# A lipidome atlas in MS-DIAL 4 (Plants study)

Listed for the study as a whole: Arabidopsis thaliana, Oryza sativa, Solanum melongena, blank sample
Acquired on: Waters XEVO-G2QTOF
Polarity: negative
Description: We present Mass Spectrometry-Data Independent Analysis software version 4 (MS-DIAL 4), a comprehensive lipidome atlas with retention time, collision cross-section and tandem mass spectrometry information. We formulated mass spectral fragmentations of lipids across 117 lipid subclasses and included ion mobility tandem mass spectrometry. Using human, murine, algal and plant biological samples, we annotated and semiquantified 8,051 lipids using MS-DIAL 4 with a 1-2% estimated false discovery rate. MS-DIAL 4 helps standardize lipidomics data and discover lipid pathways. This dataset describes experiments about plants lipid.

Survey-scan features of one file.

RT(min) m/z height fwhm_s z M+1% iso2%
11.14 112.999 2.3e2 5 - - -
11.15 243.951 3.0e2 8 - - -
11.15 938.525 2.4e2 3 - - -
11.15 144.880 4.9e2 3 - - -
11.15 320.713 2.8e2 1 - - -
11.15 148.053 2.4e2 3 - - -
11.16 137.007 3.2e2 1 - - -
11.17 101.931 3.1e2 2 - - -
11.17 123.056 4.5e2 5 - - -
11.17 231.933 4.0e2 2 - - -
11.17 159.891 2.6e2 4 - - -
11.17 162.067 2.3e2 2 - - -
11.18 124.051 6.5e2 4 - - -
11.18 693.451 4.2e2 5 - - -
11.18 256.866 2.3e2 1 - - -
11.19 695.459 3.9e2 3 - - -
11.21 130.992 2.4e2 3 - - -
11.22 148.050 3.2e2 3 - - -
11.22 123.054 2.9e2 1 - - -
11.23 125.035 3.3e2 3 - - -
11.23 136.049 2.8e2 5 - - -
11.23 121.034 2.7e2 2 - - -
11.23 691.438 2.6e2 3 - - -
11.23 324.709 2.4e2 4 - - -
11.23 694.448 2.4e2 4 - - -
11.24 110.038 2.4e2 5 - - -
11.25 485.277 2.3e2 2 - - -
11.25 695.467 5.3e2 2 - - -
11.26 148.053 4.4e2 3 - - -
11.26 106.041 4.4e2 4 - - -
11.27 187.942 4.5e2 1 - - -
11.27 144.879 5.0e2 3 - - -
11.27 123.054 4.0e2 1 - - -
11.27 255.820 2.4e2 3 - - -
11.28 693.447 2.9e2 6 - - -
11.28 485.286 2.6e2 2 - - -
11.28 142.884 4.1e2 7 - - -
11.29 909.897 3.4e2 2 - - -
11.29 110.034 2.6e2 2 - - -
11.29 191.857 2.6e2 2 - - -
11.29 107.025 2.6e2 3 - - -
11.30 231.929 4.4e2 3 - - -
11.30 201.959 2.4e2 3 - - -
11.30 124.052 4.2e2 6 - - -
11.30 257.819 3.7e2 6 - - -
11.31 101.933 3.0e2 3 - - -
11.31 150.068 2.9e2 7 - - -
11.31 324.710 2.8e2 3 - - -
11.31 182.838 2.6e2 2 - - -
11.31 226.896 2.5e2 3 - - -
11.31 144.923 2.6e2 3 - - -
11.31 123.055 3.0e2 2 - - -
11.31 243.957 2.5e2 2 - - -
11.32 110.038 6.2e2 3 - - -
11.32 137.009 3.2e2 2 - - -
11.32 110.026 2.9e2 2 - - -
11.32 137.034 3.1e2 2 - - -
11.32 219.844 2.5e2 7 - - -
11.33 112.998 2.5e2 4 - - -
11.33 134.037 2.8e2 1 - - -
11.33 231.929 3.8e2 2 - - -
11.34 144.881 6.0e2 3 - - -
11.34 219.849 3.8e2 2 - - -
11.34 693.455 3.0e2 2 - - -
11.35 101.935 3.1e2 1 - - -
11.36 146.968 4.2e2 2 - - -
11.36 255.822 3.3e2 2 - - -
11.36 130.042 3.2e2 1 - - -
11.36 320.718 2.8e2 1 - - -
11.37 130.995 2.9e2 2 - - -
11.37 120.055 2.7e2 2 - - -
11.37 377.272 2.7e2 1 - - -
11.37 159.978 3.7e2 7 - - -
11.38 907.887 3.6e2 2 - - -
11.38 112.984 2.8e2 4 - - -
11.38 696.458 2.6e2 3 - - -
11.38 123.057 5.5e2 2 - - -
11.39 671.457 3.0e2 2 - - -
11.39 136.051 4.8e2 6 - - -
11.39 226.897 2.6e2 2 - - -
11.40 255.822 4.0e2 3 - - -
11.40 134.036 3.8e2 2 - - -
11.40 144.925 2.6e2 3 - - -
11.41 204.939 4.7e2 2 - - -
11.41 146.965 5.9e2 2 - - -
11.41 144.882 5.6e2 5 - - -
11.41 187.943 3.9e2 4 - - -
11.42 123.056 4.5e2 2 - - -
11.42 130.989 2.7e2 3 - - -
11.43 231.932 4.4e2 4 - - -
11.43 695.466 3.1e2 2 - - -
11.43 485.292 2.6e2 2 - - -
11.44 112.997 3.5e2 1 - - -
11.44 197.807 3.5e2 4 - - -
11.44 127.051 3.1e2 2 - - -
11.45 124.050 3.7e2 4 - - -
11.45 188.886 2.8e2 2 - - -
11.45 106.042 4.6e2 12 - - -
11.45 112.041 2.5e2 2 - - -
11.46 671.461 3.4e2 3 - - -
11.47 231.930 4.7e2 2 - - -
11.47 101.935 3.2e2 2 - - -
11.47 148.049 2.5e2 2 - - -
11.47 226.897 5.6e2 1 - - -
11.47 144.878 3.7e2 4 - - -
11.47 219.847 3.5e2 2 - - -
11.47 669.453 2.8e2 1 - - -
11.47 110.037 3.0e2 2 - - -
11.48 197.805 2.9e2 1 - - -
11.48 138.021 3.1e2 2 - - -
11.48 671.476 2.5e2 2 - - -
11.49 146.967 4.5e2 2 - - -
11.49 322.712 2.7e2 5 - - -
11.50 127.052 3.1e2 3 - - -
11.50 167.873 3.0e2 2 - - -
11.50 134.034 4.6e2 2 - - -
11.50 101.932 2.6e2 6 - - -
11.51 144.881 4.5e2 5 - - -
11.51 130.039 2.6e2 2 - - -
11.51 130.992 2.5e2 4 - - -
11.51 113.003 2.4e2 2 - - -
11.52 127.049 3.8e2 2 - - -
11.52 245.949 5.2e2 4 - - -
11.52 257.819 3.6e2 1 - - -
11.52 243.952 2.4e2 2 - - -
11.53 101.937 2.6e2 2 - - -
11.53 693.456 3.8e2 2 - - -
11.53 159.974 3.0e2 2 - - -
11.53 112.984 2.7e2 1 - - -
11.54 150.063 3.1e2 3 - - -
11.54 151.051 2.4e2 2 - - -
11.54 102.933 2.8e2 5 - - -
11.55 124.051 5.4e2 4 - - -
11.55 377.279 3.2e2 4 - - -
11.55 249.977 3.0e2 3 - - -
11.55 162.895 2.6e2 2 - - -
11.56 257.821 3.3e2 2 - - -
11.57 146.966 5.3e2 4 - - -
11.57 144.878 4.4e2 2 - - -
11.57 130.043 5.3e2 1 - - -
11.57 123.056 2.6e2 3 - - -
11.58 231.931 4.6e2 2 - - -
11.58 113.034 3.6e2 2 - - -
11.58 124.054 3.5e2 2 - - -
11.58 139.052 2.6e2 2 - - -
11.60 195.811 3.4e2 6 - - -
11.60 125.038 2.8e2 3 - - -
11.60 693.453 4.0e2 4 - - -
11.60 120.058 2.8e2 1 - - -
11.61 106.040 4.0e2 2 - - -
11.61 231.937 3.9e2 3 - - -
11.61 377.276 3.4e2 1 - - -
11.61 124.051 4.0e2 1 - - -
11.61 485.288 2.4e2 3 - - -
11.62 136.053 3.7e2 2 - - -
11.62 101.935 3.2e2 2 - - -
11.62 187.943 5.3e2 9 - - -
11.62 123.059 3.2e2 3 - - -
11.62 189.864 2.8e2 2 - - -
11.63 245.948 3.4e2 6 - - -
11.63 671.478 3.1e2 2 - - -
11.63 130.991 2.5e2 3 - - -
11.63 144.884 4.4e2 1 - - -
11.64 110.037 3.0e2 6 - - -
11.64 112.999 3.9e2 2 - - -
11.64 123.055 3.3e2 3 - - -
11.66 127.051 2.6e2 5 - - -
11.66 112.994 3.7e2 2 - - -
11.67 107.025 2.7e2 3 - - -
11.68 130.042 3.5e2 3 - - -
11.68 190.887 2.5e2 2 - - -
11.68 669.459 2.8e2 3 - - -
11.69 124.052 5.9e2 7 - - -
11.69 159.977 5.4e2 6 - - -
11.69 159.890 2.5e2 2 - - -
11.69 693.457 4.2e2 3 1 31 -
11.69 255.823 3.8e2 3 - - -
11.69 162.895 3.5e2 6 - - -
11.70 106.041 5.7e2 4 - - -
11.70 249.981 2.4e2 3 - - -
11.70 219.846 4.4e2 5 - - -
11.70 197.806 4.2e2 6 - - -
11.70 112.986 2.6e2 2 - - -
11.70 257.820 2.4e2 4 - - -
11.71 160.892 4.0e2 3 - - -
11.71 148.053 3.2e2 10 - - -
11.71 122.037 2.8e2 6 - - -
11.71 671.467 3.9e2 5 - - -
11.71 377.273 2.4e2 4 - - -
11.71 137.035 3.2e2 2 - - -
11.72 113.000 2.6e2 3 - - -
11.73 195.812 2.6e2 5 - - -
11.73 112.991 2.5e2 3 - - -
11.74 123.056 4.5e2 5 - - -
11.74 136.053 4.5e2 3 - - -
11.74 125.040 3.0e2 1 - - -
11.74 161.895 2.8e2 3 - - -
11.74 144.882 4.3e2 7 - - -
11.75 159.976 5.4e2 2 - - -
11.75 187.941 3.8e2 5 - - -
11.76 693.442 3.2e2 3 - - -
11.76 137.005 2.4e2 2 - - -
11.76 146.970 3.2e2 3 - - -
11.76 669.459 2.3e2 2 - - -
11.77 320.713 2.6e2 2 - - -
11.78 144.880 4.6e2 2 - - -
11.78 125.037 3.4e2 3 - - -
11.78 243.949 2.7e2 1 - - -
11.78 120.054 2.8e2 2 - - -
11.79 243.957 3.6e2 1 - - -
11.79 144.923 3.4e2 2 - - -
11.79 671.465 4.3e2 3 - - -
11.79 134.036 3.7e2 3 - - -
11.80 162.893 4.2e2 2 - - -
11.80 112.996 3.0e2 1 - - -
11.80 159.976 4.5e2 3 - - -
11.80 142.883 4.3e2 8 - - -
11.81 144.884 3.6e2 1 - - -
11.81 201.959 2.9e2 2 - - -
11.82 124.050 4.1e2 1 - - -
11.82 101.935 3.7e2 4 - - -
11.82 245.946 3.6e2 4 - - -
11.82 695.469 3.4e2 2 - - -
11.82 110.034 3.4e2 3 - - -
11.83 107.025 2.3e2 3 - - -
11.83 219.848 3.0e2 4 - - -
11.84 148.056 2.6e2 1 - - -
11.84 146.965 6.3e2 1 - - -
11.84 124.054 3.3e2 3 - - -
11.84 226.897 3.0e2 3 - - -
11.84 137.035 2.9e2 4 - - -
11.84 197.804 2.8e2 2 - - -
11.84 137.010 2.8e2 2 - - -
11.85 322.717 4.1e2 7 - - -
11.85 144.881 4.1e2 3 - - -
11.85 936.928 3.1e2 4 - - -
11.85 255.825 3.1e2 2 - - -
11.85 107.024 2.4e2 5 - - -
11.86 101.932 2.5e2 2 - - -
11.86 119.947 2.4e2 2 - - -
11.87 693.447 4.0e2 3 - - -
11.87 695.460 3.0e2 2 - - -
11.87 106.041 4.1e2 11 - - -
11.88 243.953 3.4e2 6 - - -
11.88 101.935 3.4e2 2 - - -
11.89 160.891 2.8e2 4 - - -
11.89 124.051 4.9e2 5 - - -
11.89 693.458 4.1e2 3 1 66 -
11.89 110.034 4.0e2 2 - - -
11.89 150.065 3.2e2 8 - - -
11.89 127.052 2.9e2 2 - - -
11.89 112.988 2.8e2 2 - - -
11.90 146.969 5.1e2 3 - - -
11.90 144.924 4.2e2 5 - - -
11.90 190.890 2.8e2 2 - - -
11.90 936.911 2.4e2 2 - - -
11.91 136.049 3.3e2 4 - - -
11.92 110.038 4.9e2 1 - - -
11.92 154.057 4.7e2 2 - - -
11.92 159.976 4.2e2 2 - - -
11.93 219.847 4.0e2 4 - - -
11.93 501.135 2.7e2 2 - - -
11.93 187.941 2.7e2 2 - - -
11.93 320.714 3.6e2 2 - - -
11.93 255.821 3.3e2 4 - - -
11.94 122.036 2.6e2 2 - - -
11.94 245.950 4.6e2 2 - - -
11.95 243.952 3.8e2 2 - - -
11.95 136.049 3.0e2 3 - - -
11.95 202.945 4.6e2 2 - - -
11.95 485.287 2.7e2 2 - - -
11.95 130.993 2.6e2 6 - - -
11.96 377.275 4.4e2 2 - - -
11.96 146.966 4.3e2 5 - - -
11.96 693.444 3.8e2 2 1 43 -
11.97 148.048 3.3e2 2 - - -
11.97 695.470 3.8e2 3 - - -
11.97 671.470 3.0e2 5 - - -
11.99 195.813 3.5e2 6 - - -
12.00 159.979 4.0e2 3 - - -
12.00 231.934 3.8e2 2 - - -
12.00 197.808 3.3e2 5 - - -
12.00 320.716 3.1e2 3 - - -
12.00 120.059 2.6e2 4 - - -
12.00 134.037 3.6e2 5 - - -
12.00 257.817 2.8e2 2 - - -
12.01 136.053 4.8e2 3 - - -
12.02 159.975 4.1e2 2 - - -
12.02 121.040 2.5e2 1 - - -
12.03 144.882 6.7e2 4 - - -
12.03 112.983 2.9e2 1 - - -
12.03 485.277 2.6e2 1 - - -
12.03 197.803 4.3e2 2 - - -
12.03 695.468 3.5e2 2 - - -
12.03 219.848 2.8e2 5 - - -
12.03 162.898 2.3e2 2 - - -
12.04 187.944 4.8e2 4 - - -
12.05 137.008 3.7e2 2 - - -
12.05 142.884 4.8e2 4 - - -
12.05 148.050 4.4e2 3 - - -
12.06 137.033 4.0e2 3 - - -
12.06 255.822 3.8e2 3 - - -
12.06 231.934 3.4e2 3 - - -
12.06 322.719 2.4e2 2 - - -
12.06 159.977 4.8e2 2 - - -
12.07 127.052 2.9e2 1 - - -
12.07 243.951 2.4e2 2 - - -
12.07 123.055 4.3e2 5 - - -
12.08 696.473 4.5e2 1 - - -
12.08 257.821 3.1e2 2 - - -
12.09 671.461 4.2e2 1 - - -
12.09 359.878 2.9e2 2 - - -
12.09 134.036 3.2e2 3 - - -
12.10 150.067 2.9e2 3 - - -
12.10 245.943 2.4e2 2 - - -
12.10 226.904 2.5e2 2 - - -
12.10 322.718 2.5e2 1 - - -
12.10 144.924 2.4e2 4 - - -
12.11 219.847 4.2e2 3 - - -
12.11 695.471 3.4e2 6 - - -
12.11 671.453 3.3e2 1 - - -
12.11 162.894 2.9e2 3 - - -
12.11 694.458 2.7e2 2 - - -
12.11 146.971 3.7e2 2 - - -
12.11 693.454 3.3e2 4 - - -
12.11 120.059 2.6e2 1 - - -
12.11 130.991 2.4e2 8 - - -
12.12 101.932 3.3e2 3 - - -
12.12 121.032 4.2e2 2 - - -
12.12 120.054 3.9e2 1 - - -
12.13 257.824 2.8e2 3 - - -
12.14 245.950 3.5e2 4 - - -
12.14 377.274 2.6e2 2 - - -
12.14 197.810 4.1e2 3 - - -
12.14 123.056 3.9e2 3 - - -
12.14 130.042 3.4e2 3 - - -
12.14 671.464 3.7e2 1 - - -
12.15 106.040 4.3e2 3 - - -
12.15 122.037 2.4e2 4 - - -
12.16 219.841 4.0e2 2 - - -
12.16 159.978 3.9e2 2 - - -
12.16 162.897 2.6e2 2 - - -
12.17 221.839 2.5e2 3 - - -
12.17 130.036 2.4e2 2 - - -
12.17 156.895 2.4e2 6 - - -
12.17 150.069 2.4e2 2 - - -
12.18 146.966 4.3e2 8 - - -
12.18 693.449 3.1e2 2 - - -
12.18 142.884 5.6e2 1 - - -
12.18 231.931 4.6e2 3 - - -
12.18 322.715 3.4e2 3 - - -
12.18 139.009 2.8e2 4 - - -
12.19 124.053 4.1e2 6 - - -
12.19 130.992 3.5e2 3 - - -
12.19 136.048 3.1e2 3 - - -
12.19 107.026 3.1e2 4 - - -
12.19 257.816 3.0e2 2 - - -
12.20 136.053 3.8e2 3 - - -
12.21 142.886 3.4e2 3 - - -
12.21 137.010 2.5e2 3 - - -
12.21 123.050 4.1e2 2 - - -
12.21 204.940 2.6e2 2 - - -
12.22 255.820 3.4e2 2 - - -
12.22 148.051 3.3e2 6 - - -
12.22 106.041 4.8e2 10 - - -
12.23 134.036 3.1e2 6 - - -
12.24 110.035 3.9e2 8 - - -
12.24 187.941 3.7e2 2 - - -
12.25 693.447 3.4e2 4 - - -
12.25 144.881 4.4e2 4 - - -
12.25 160.895 2.9e2 4 - - -
12.25 150.068 2.4e2 3 - - -
12.26 159.977 4.3e2 3 - - -
12.26 245.946 2.6e2 3 - - -
12.26 112.987 3.2e2 3 - - -
12.26 485.282 2.9e2 3 - - -
12.28 231.930 3.9e2 3 - - -
12.28 695.469 3.5e2 4 - - -
12.28 322.717 3.0e2 4 - - -
12.28 417.889 2.9e2 2 - - -
12.29 137.010 3.6e2 3 - - -
12.29 255.823 2.8e2 2 - - -
12.29 110.039 3.4e2 2 - - -
12.30 187.944 2.7e2 2 - - -
12.30 122.036 3.1e2 2 - - -
12.30 219.847 2.6e2 1 - - -
12.31 101.935 2.7e2 3 - - -
12.31 123.054 2.9e2 2 - - -
12.32 142.883 4.4e2 6 - - -
12.32 121.041 3.1e2 2 - - -
12.32 148.046 3.0e2 2 - - -
12.32 113.000 2.9e2 3 - - -
12.32 195.811 2.5e2 2 - - -
12.32 130.990 3.0e2 2 - - -
12.33 106.043 4.2e2 5 - - -
12.33 139.008 3.4e2 2 - - -
12.34 671.460 5.7e2 1 - - -
12.34 231.933 4.5e2 4 - - -
12.34 219.841 2.5e2 3 - - -
12.35 124.052 4.3e2 5 - - -
